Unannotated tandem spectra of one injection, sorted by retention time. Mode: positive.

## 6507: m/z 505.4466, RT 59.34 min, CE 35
[487.326, 100] [468.809, 52] [426.323, 28] [413.311, 37] [401.350, 38] [345.109, 38] [313.272, 52] [312.011, 35] [287.264, 40] [267.286, 28]

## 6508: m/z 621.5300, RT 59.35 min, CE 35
[612.143, 58] [603.397, 58] [585.785, 32] [580.436, 30] [577.047, 48] [551.727, 25] [520.705, 45] [363.924, 30] [313.058, 100] [289.102, 30]

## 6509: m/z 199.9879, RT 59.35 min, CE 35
[183.120, 13] [181.980, 8] [172.123, 3] [165.153, 5] [164.161, 2] [158.910, 100] [122.140, 2] [83.986, 2]

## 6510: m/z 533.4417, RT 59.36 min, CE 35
[518.663, 100] [510.795, 48] [486.929, 39] [473.335, 44] [472.080, 39] [225.132, 57]

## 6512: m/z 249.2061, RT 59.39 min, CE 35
[231.133, 20] [220.960, 4] [206.970, 4] [193.065, 3] [174.851, 2] [173.043, 100] [133.016, 2] [116.919, 9] [114.893, 31] [100.910, 5]

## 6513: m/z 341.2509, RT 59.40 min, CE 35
[323.225, 100] [319.715, 4] [312.358, 8] [305.293, 4] [299.308, 3] [247.288, 4] [217.238, 2] [156.997, 3] [149.105, 4] [120.892, 3]

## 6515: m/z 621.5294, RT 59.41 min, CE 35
[603.430, 46] [600.019, 95] [581.062, 44] [560.501, 68] [540.690, 18] [371.323, 16] [313.289, 68] [300.306, 36] [255.064, 100] [231.205, 22]

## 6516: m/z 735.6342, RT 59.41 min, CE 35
[702.961, 56] [695.174, 93] [692.291, 89] [689.221, 100] [672.909, 80] [642.953, 44] [513.107, 48] [436.468, 80] [368.783, 48] [328.005, 52]

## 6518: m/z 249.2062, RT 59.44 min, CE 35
[231.049, 19] [203.103, 5] [193.231, 6] [191.007, 4] [174.972, 12] [172.949, 100] [158.933, 3] [116.982, 11] [114.969, 32] [100.975, 3]

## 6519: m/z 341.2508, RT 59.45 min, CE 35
[324.111, 3] [323.251, 100] [310.063, 2] [305.219, 4] [283.055, 5] [247.238, 4] [137.009, 2] [121.002, 4]

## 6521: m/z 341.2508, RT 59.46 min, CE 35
[325.403, 100] [315.382, 6] [301.810, 6]

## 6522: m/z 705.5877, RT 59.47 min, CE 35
[687.207, 46] [682.212, 83] [674.768, 100] [661.958, 36] [513.351, 43] [406.396, 36]

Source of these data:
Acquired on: LTQ-FT (Thermo Fisher Scientific)
This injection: blank or medium control
Project: LC-MS analysis of parsley
